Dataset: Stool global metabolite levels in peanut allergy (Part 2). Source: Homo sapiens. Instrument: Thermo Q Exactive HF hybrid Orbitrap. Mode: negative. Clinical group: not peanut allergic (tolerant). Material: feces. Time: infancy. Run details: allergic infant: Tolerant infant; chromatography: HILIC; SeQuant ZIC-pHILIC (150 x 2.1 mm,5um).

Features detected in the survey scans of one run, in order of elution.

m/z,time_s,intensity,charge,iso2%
264.072,716,4.3e4,-,-
93.018,716,4.0e4,-,-
93.000,716,3.8e4,-,-
84.044,716,3.8e4,-,-
160.061,718,2.0e5,-,-
91.039,718,5.8e4,-,-
207.051,719,1.1e5,-,-
274.104,719,8.0e4,-,-
181.014,719,7.5e4,-,-
111.019,719,7.4e4,-,-
247.039,719,7.0e4,-,-
132.056,719,5.6e4,-,-
355.124,719,5.4e4,-,-
161.081,719,5.3e4,-,-
129.055,719,4.9e4,-,-
134.960,719,4.3e4,-,-
295.067,719,4.0e4,-,-
87.008,721,1.9e5,-,-
143.107,721,1.8e5,-,-
157.123,721,1.5e5,-,-
154.011,721,9.3e4,-,-
146.607,721,8.9e4,-,-
147.453,721,8.3e4,-,-
479.157,721,7.7e4,-,-
143.071,721,6.6e4,-,-
171.139,721,6.4e4,-,-
363.091,721,5.9e4,-,-
115.039,721,5.6e4,-,-
251.004,721,5.6e4,-,-
199.170,721,5.5e4,-,-
151.039,721,5.4e4,-,-
269.089,721,4.5e4,-,-
474.146,722,2.4e5,1,-
143.034,722,1.7e5,-,-
218.012,722,1.3e5,-,-
85.028,722,1.2e5,-,-
161.008,722,7.0e4,-,-
118.050,722,5.7e4,-,-
567.216,722,5.3e4,-,-
128.035,722,5.3e4,-,-
129.018,724,1.2e5,-,-
241.093,724,9.2e4,-,-
236.077,724,6.0e4,-,-
299.136,724,4.7e4,-,-
132.002,724,4.7e4,-,-
147.093,724,4.5e4,-,-
189.040,724,4.2e4,-,-
202.035,725,1.3e5,-,-
101.060,725,6.8e4,-,-
100.039,725,4.6e4,-,-
343.113,725,4.6e4,-,-
132.057,725,4.2e4,-,-
253.119,725,3.8e4,-,-
121.029,727,1.2e5,-,-
290.099,727,8.6e4,-,-
143.071,727,7.9e4,-,-
215.067,727,6.7e4,-,-
327.104,727,5.1e4,-,-
265.112,727,4.6e4,-,-
239.056,727,4.5e4,-,-
604.122,727,3.8e4,-,-
224.023,728,2.1e5,1,-
446.151,728,1.7e5,1,-
251.052,728,1.1e5,-,-
233.077,728,9.9e4,-,-
556.164,728,5.0e4,-,-
145.050,728,4.1e4,-,-
223.046,728,4.1e4,-,-
323.098,728,3.9e4,-,-
217.083,730,1.6e5,-,-
248.023,730,7.6e4,-,-
96.976,730,6.2e4,-,-
344.120,730,5.2e4,-,-
321.130,730,5.0e4,-,-
76.969,730,4.9e4,-,-
398.102,730,4.8e4,-,-
289.002,730,4.1e4,-,-
450.159,730,3.8e4,-,-
108.041,731,1.9e5,-,-
302.073,731,1.4e5,-,-
90.027,731,7.5e4,-,-
339.093,731,4.8e4,-,-
329.073,733,6.7e4,-,-
103.014,733,5.8e4,-,-
800.252,733,3.9e4,2,-
250.093,734,7.9e4,-,-
234.025,734,7.7e4,-,-
149.034,734,5.5e4,-,-
327.093,734,5.1e4,-,-
128.034,734,4.2e4,-,-
354.113,734,3.9e4,-,-
98.966,734,3.8e4,-,-
196.070,734,3.8e4,-,-
325.114,735,1.5e5,-,-
278.088,735,1.0e5,-,-
89.039,735,6.6e4,-,-
550.163,735,5.6e4,-,-
208.028,735,4.8e4,-,-
129.507,737,1.4e5,-,-
343.124,737,9.4e4,-,-
516.205,737,7.3e4,-,-
335.098,737,7.3e4,-,-
164.071,737,6.7e4,-,-
123.901,737,6.6e4,-,-
134.960,737,5.6e4,-,-
214.035,737,4.3e4,-,-
159.004,737,4.1e4,-,-
131.070,737,4.0e4,-,-
103.039,738,1.2e5,-,-
166.054,738,9.8e4,-,-
247.093,738,7.3e4,-,-
338.118,738,7.0e4,-,-
282.005,738,6.8e4,-,-
204.051,738,6.3e4,-,-
302.110,738,5.3e4,-,-
866.773,738,4.7e4,2,-
387.115,738,4.7e4,-,-
131.034,738,4.5e4,-,-
131.082,740,2.2e5,-,-
115.076,740,1.2e5,-,-
257.125,740,1.2e5,-,-
74.032,740,8.9e4,-,-
163.061,740,8.5e4,-,-
175.023,740,7.0e4,-,-
117.295,741,1.1e5,-,-
96.976,741,7.2e4,-,-
146.607,741,6.0e4,-,-
98.024,741,4.3e4,-,-
480.183,742,2.0e5,1,-
503.162,742,1.6e5,1,-
116.742,742,1.1e5,-,-
143.071,742,7.7e4,-,-
635.203,742,7.1e4,-,-
77.795,742,4.8e4,-,-
149.033,744,2.3e5,-,-
121.029,744,1.9e5,-,-
172.976,744,9.9e4,-,-
92.020,744,7.3e4,-,-
107.887,744,6.0e4,-,-
110.984,745,1.3e5,-,-
201.001,745,1.2e5,-,-
169.011,745,1.0e5,-,-
932.795,745,7.6e4,-,-
85.028,745,7.3e4,-,-
96.231,745,5.7e4,-,-
103.998,745,5.4e4,-,-
459.135,746,2.0e5,-,-
103.039,746,1.7e5,-,-
118.044,746,1.6e5,-,-
73.039,746,8.1e4,-,-
113.024,746,7.2e4,-,-
71.013,746,6.7e4,-,-
122.024,748,1.3e5,-,-
120.026,748,8.7e4,-,-
866.270,748,8.6e4,-,-
89.038,748,6.7e4,-,-
165.019,748,5.8e4,-,-
129.055,748,5.4e4,-,-
166.036,748,5.4e4,-,-
112.051,748,4.1e4,-,-
269.088,749,1.4e5,-,-
128.034,749,8.1e4,-,-
281.087,749,8.1e4,-,-
334.125,749,8.1e4,-,-
119.034,749,6.6e4,-,-
116.742,749,6.4e4,-,-
107.882,749,5.1e4,-,-
417.125,749,4.9e4,-,-
77.944,749,4.5e4,-,-
342.112,750,2.2e5,1,-
260.088,750,1.9e5,-,-
117.320,750,1.2e5,-,-
263.077,750,8.2e4,-,-
174.051,750,6.5e4,-,-
211.033,750,6.4e4,-,-
683.224,750,5.6e4,-,-
292.086,750,4.7e4,-,-
190.017,752,2.2e5,-,-
112.039,752,2.1e5,-,-
243.048,752,1.5e5,-,-
317.110,752,5.8e4,-,-
332.083,752,5.7e4,-,-
122.967,752,5.0e4,-,-
230.012,752,4.9e4,-,-
236.077,753,1.1e5,-,-
189.040,753,9.8e4,-,-
101.060,753,8.5e4,-,-
932.294,753,5.5e4,1,-
115.039,753,5.4e4,-,-
134.960,753,4.8e4,-,-
92.020,753,4.8e4,-,-
98.966,753,4.4e4,-,-
91.039,753,4.2e4,-,-
274.105,753,4.1e4,-,-
121.029,754,1.5e5,1,-
551.147,754,1.3e5,1,-
337.086,754,8.5e4,-,-
143.034,754,8.5e4,-,-
444.137,754,6.5e4,-,-
363.091,754,5.8e4,-,-
162.048,754,5.6e4,-,-
85.028,754,5.1e4,-,-
211.033,754,5.0e4,-,-
239.115,754,4.7e4,-,-
461.115,754,3.9e4,-,-
111.008,756,8.9e4,-,-
110.984,756,8.0e4,-,-
119.034,756,3.8e4,-,-
174.040,757,1.2e5,-,-
338.118,757,1.1e5,-,-
172.957,757,7.5e4,-,-
103.039,757,5.5e4,-,-
399.046,757,4.7e4,-,-
181.071,757,4.7e4,-,-
131.034,757,3.9e4,-,-
154.062,758,7.5e4,-,-
218.012,758,5.6e4,-,-
268.086,758,4.0e4,-,-
294.083,759,1.5e5,-,-
182.009,759,8.9e4,-,-
90.027,759,8.0e4,-,-
111.008,759,7.9e4,-,-
123.901,759,5.6e4,-,-
110.985,759,5.1e4,-,-
103.014,759,4.5e4,-,-
171.139,759,4.1e4,-,-
199.019,759,4.1e4,-,-
122.024,761,6.4e4,-,-
91.039,762,5.1e4,-,-
275.125,762,4.3e4,-,-
164.071,763,4.2e4,-,-
157.123,765,1.4e5,-,-
89.008,765,6.3e4,-,-
103.039,765,4.1e4,-,-
239.034,765,4.1e4,-,-
190.035,765,3.8e4,-,-
175.024,766,2.2e5,1,-
122.967,766,6.8e4,-,-
232.028,766,6.7e4,-,-
143.071,766,5.0e4,-,-
146.045,767,7.1e4,-,-
535.151,767,5.3e4,1,-
95.979,769,8.4e4,-,-
116.996,769,4.7e4,-,-
94.996,769,4.3e4,-,-
233.077,770,4.1e4,-,-
261.028,771,1.1e5,1,-
178.071,771,5.0e4,-,-
103.021,772,9.7e4,-,-
122.967,772,6.5e4,-,-
201.051,774,7.4e4,-,-
171.138,774,6.1e4,-,-
247.031,775,1.3e5,-,-
239.016,775,1.3e5,-,-
219.062,775,1.1e5,1,-
259.093,777,8.0e4,1,-
188.939,777,4.9e4,-,-
96.976,777,4.2e4,-,-
94.996,778,4.2e4,-,-
193.083,778,4.2e4,-,-
103.998,778,3.8e4,-,-
89.039,779,6.3e4,-,-
111.019,779,4.1e4,-,-
148.991,782,1.6e5,-,-
102.984,782,8.6e4,-,-
103.021,782,4.8e4,-,-
246.073,783,9.9e4,1,-
194.038,784,2.0e5,1,-
101.023,784,1.5e5,-,-
463.130,784,7.6e4,1,-
193.084,784,4.5e4,-,-
96.976,784,4.5e4,-,-
192.987,784,4.3e4,-,-
332.083,786,1.2e5,1,-
134.017,787,1.5e5,-,-
382.135,787,9.2e4,1,-
333.059,787,5.0e4,-,-
200.986,788,7.9e4,-,-
215.017,788,6.1e4,-,-
143.071,789,4.6e4,-,-
131.034,789,4.2e4,-,-
154.062,791,5.6e4,-,-
113.024,791,5.3e4,-,-
163.024,792,1.7e5,1,-
260.125,792,8.6e4,1,-
697.204,792,4.1e4,1,-
93.000,793,4.5e4,-,-
105.935,793,4.2e4,-,-
132.986,795,8.7e4,-,-
123.901,795,4.1e4,-,-
165.019,796,6.8e4,-,-
91.039,796,5.6e4,-,-
94.963,796,4.3e4,-,-
134.961,796,4.2e4,-,-
122.967,797,6.8e4,-,-
156.943,797,5.6e4,-,-
92.021,797,5.0e4,-,-
134.960,797,4.6e4,-,-
98.024,797,3.8e4,-,-
544.188,799,3.9e4,1,-
89.008,800,5.6e4,-,-
179.012,801,7.0e4,-,-
129.055,801,4.1e4,-,-
189.051,804,9.6e4,-,-
566.157,804,6.7e4,-,-
129.999,804,5.6e4,-,-
111.019,804,4.8e4,-,-
194.996,805,4.1e4,-,-
274.141,806,8.9e4,1,-
89.008,806,5.9e4,-,-
113.024,806,4.9e4,-,-
164.071,806,4.5e4,-,-
91.039,806,3.9e4,-,-
87.008,808,1.7e5,-,-
261.007,808,1.1e5,1,-
192.051,808,6.5e4,-,-
129.999,808,5.0e4,-,-
76.969,808,4.5e4,-,-
194.066,809,1.6e5,-,-
264.055,809,8.5e4,1,-
353.072,809,7.8e4,1,-
203.067,809,4.9e4,-,-
323.062,809,3.9e4,1,-
154.062,811,2.1e5,1,-
215.032,811,1.8e5,1,31
245.125,811,1.7e5,1,-
165.040,811,1.2e5,-,-
245.028,811,1.2e5,-,-
217.119,811,1.1e5,-,-
166.054,811,9.4e4,-,-
235.013,811,7.6e4,-,-
225.061,811,6.4e4,-,-
143.071,811,6.4e4,-,-
125.024,811,5.1e4,-,-
219.048,811,5.1e4,-,-
356.092,811,4.4e4,-,-
96.976,811,4.2e4,-,-
283.030,811,3.8e4,-,-
152.951,812,1.1e5,-,-
367.105,812,9.7e4,1,-
241.030,812,7.1e4,-,-
285.020,812,6.7e4,-,-
195.050,812,6.6e4,-,-
171.139,812,6.1e4,-,-
153.019,812,4.9e4,-,-
219.036,812,3.9e4,-,-
103.998,812,3.8e4,-,-
185.009,813,2.4e5,1,-
89.008,813,6.3e4,-,-
92.021,813,5.3e4,-,-
128.035,813,4.4e4,-,-
161.009,813,4.0e4,-,-
135.029,815,1.0e5,-,-
174.968,815,9.1e4,-,-
207.014,815,7.2e4,-,-
111.019,815,4.9e4,-,-
80.964,815,4.5e4,-,-
153.985,815,3.9e4,-,-
91.039,816,4.4e4,-,-
123.901,816,4.2e4,-,-
235.076,817,5.1e4,-,-
103.998,818,4.5e4,-,-
195.051,818,4.3e4,-,-
223.046,820,1.3e5,1,-
251.052,820,9.3e4,-,-
111.019,820,4.1e4,-,-
94.996,820,3.8e4,-,-
101.060,821,6.0e4,-,-
143.071,821,4.6e4,-,-
80.964,821,4.1e4,-,-
105.935,821,4.0e4,-,-
94.963,821,3.8e4,-,-
89.008,822,5.8e4,-,-
244.166,823,9.7e4,-,-
123.901,823,3.9e4,-,-
356.093,824,4.0e4,-,-
111.019,827,3.8e4,-,-
122.967,830,7.7e4,-,-
129.055,830,4.0e4,-,-
114.055,831,2.4e5,-,-
115.076,836,9.8e4,1,-
90.027,836,8.6e4,-,-
95.979,836,8.5e4,-,-
93.000,838,5.0e4,-,-
213.007,839,4.4e4,-,-
74.993,842,4.6e4,-,-
156.943,844,9.1e4,-,-
166.054,844,8.7e4,-,-
246.992,846,6.7e4,1,-
89.008,846,5.2e4,-,-
91.039,846,4.4e4,-,-
105.935,846,4.0e4,-,-
91.039,847,4.7e4,-,-
96.976,847,4.2e4,-,-
665.214,850,8.6e4,1,8
261.073,850,6.8e4,1,-
335.157,850,4.9e4,1,-
203.056,852,5.4e4,1,-
89.039,854,4.2e4,-,-
76.969,856,4.7e4,-,-
